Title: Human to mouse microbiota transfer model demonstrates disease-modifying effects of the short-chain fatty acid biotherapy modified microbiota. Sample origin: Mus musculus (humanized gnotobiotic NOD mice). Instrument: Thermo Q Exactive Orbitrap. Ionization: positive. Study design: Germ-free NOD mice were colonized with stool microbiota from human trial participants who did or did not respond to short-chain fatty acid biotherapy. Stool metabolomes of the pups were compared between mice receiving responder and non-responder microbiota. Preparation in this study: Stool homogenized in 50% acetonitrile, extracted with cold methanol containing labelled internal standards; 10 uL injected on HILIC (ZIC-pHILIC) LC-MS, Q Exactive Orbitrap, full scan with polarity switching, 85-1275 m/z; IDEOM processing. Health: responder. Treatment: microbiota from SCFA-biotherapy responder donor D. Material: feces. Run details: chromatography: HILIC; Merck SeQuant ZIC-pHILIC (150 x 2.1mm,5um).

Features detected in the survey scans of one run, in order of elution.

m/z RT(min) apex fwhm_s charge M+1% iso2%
407.1920 8.91 1.6e6 31 - - -
238.0938 8.91 1.3e6 22 - - -
414.1398 8.91 1.1e6 39 - - -
374.2048 8.91 1.1e6 15 - - -
244.0988 8.93 2.8e6 15 - - -
343.1508 8.93 2.1e6 11 - - -
331.1296 8.93 1.8e6 18 - - -
279.0959 8.93 1.7e6 16 - - -
338.1232 8.93 1.4e6 53 - - -
294.0975 8.93 1.2e6 25 - - -
237.0759 8.93 1.1e6 10 - - -
284.1250 8.94 5.0e6 45 - - -
176.1286 8.94 4.6e6 37 - - -
204.0873 8.94 4.5e6 15 - - -
227.1396 8.94 4.2e6 26 - - -
432.1982 8.94 3.8e6 44 - - -
300.1212 8.94 3.7e6 16 1 18 -
313.0900 8.94 2.8e6 26 - - -
167.0457 8.94 2.6e6 15 - - -
197.1032 8.94 2.0e6 16 - - -
321.1449 8.94 1.7e6 102 - - -
224.1288 8.94 1.3e6 19 - - -
260.0924 8.96 2.4e6 21 - - -
254.1242 8.96 2.1e6 25 - - -
299.1231 8.97 2.2e6 24 - - -
292.1910 8.97 2.1e6 17 - - -
306.1923 8.99 2.0e6 24 - - -
332.1339 8.99 1.5e6 50 - - -
209.1027 9.00 1.6e6 30 - - -
259.0801 9.00 1.4e6 15 - - -
185.0815 9.00 1.4e6 35 - - -
273.0973 9.02 5.1e6 33 - - -
289.1648 9.02 2.2e6 22 - - -
312.1443 9.02 1.6e6 32 - - -
324.2042 9.02 1.3e6 19 - - -
167.0932 9.02 1.3e6 14 - - -
595.8096 9.02 1.2e6 19 - - -
400.1583 9.02 1.2e6 91 - - -
784.3954 9.03 1.1e6 15 - - -
367.1626 9.05 1.2e6 26 - - -
231.1141 9.06 2.8e6 16 - - -
255.0868 9.06 2.3e6 23 - - -
388.2595 9.06 1.8e6 29 - - -
277.1185 9.06 1.6e6 55 - - -
210.0879 9.08 5.3e6 15 - - -
99.0555 9.08 3.1e6 13 - - -
327.1536 9.08 2.4e6 44 - - -
311.1462 9.08 2.0e6 22 - - -
255.0975 9.08 1.9e6 15 - - -
167.0820 9.08 1.2e6 13 - - -
330.1824 9.08 1.2e6 21 - - -
332.1605 9.09 4.9e6 17 1 31 -
230.1502 9.09 4.4e6 18 - - -
384.1777 9.09 3.7e6 25 - - -
234.0774 9.09 2.2e6 41 - - -
281.1257 9.09 1.8e6 17 - - -
357.1824 9.09 1.5e6 16 - - -
286.1638 9.09 1.4e6 42 - - -
380.1769 9.09 1.3e6 36 - - -
211.0716 9.09 1.3e6 25 - - -
585.2993 9.09 1.2e6 16 - - -
296.1615 9.11 3.4e6 26 - - -
132.0658 9.11 1.5e6 27 - - -
246.0874 9.12 4.5e6 15 - - -
216.1236 9.12 3.6e6 45 - - -
351.1562 9.12 1.2e6 13 - - -
394.1976 9.12 1.2e6 25 - - -
258.1452 9.14 4.5e6 15 - - -
354.2019 9.14 2.5e6 17 - - -
117.0548 9.14 2.4e6 34 - - -
662.3359 9.14 1.3e6 16 - - -
126.0665 9.15 1.4e6 35 - - -
349.1401 9.15 1.3e6 34 - - -
190.1273 9.15 1.1e6 15 - - -
226.1288 9.17 3.2e6 25 - - -
159.0768 9.17 2.3e6 15 - - -
240.1349 9.17 1.6e6 19 - - -
229.0711 9.17 1.3e6 10 - - -
253.1553 9.17 1.1e6 15 - - -
424.1823 9.20 2.1e6 45 - - -
336.1918 9.20 2.1e6 24 - - -
208.0834 9.20 1.2e6 34 - - -
254.1390 9.22 5.0e6 18 - - -
203.0922 9.22 1.8e6 60 - - -
171.0932 9.22 1.3e6 30 - - -
301.1529 9.22 1.1e6 20 - - -
171.0525 9.22 1.1e6 9 - - -
236.0782 9.23 3.4e6 18 - - -
556.1667 9.23 3.2e6 18 - - -
99.0441 9.23 2.1e6 19 - - -
197.0927 9.25 4.8e6 29 - - -
338.1712 9.25 3.6e6 12 - - -
293.1861 9.25 2.7e6 16 - - -
250.1292 9.25 2.5e6 51 - - -
316.1376 9.25 2.3e6 37 - - -
306.1197 9.25 2.2e6 38 - - -
146.0603 9.25 1.8e6 15 - - -
172.0739 9.25 1.4e6 13 - - -
313.1521 9.25 1.3e6 14 - - -
220.1085 9.25 1.3e6 27 - - -
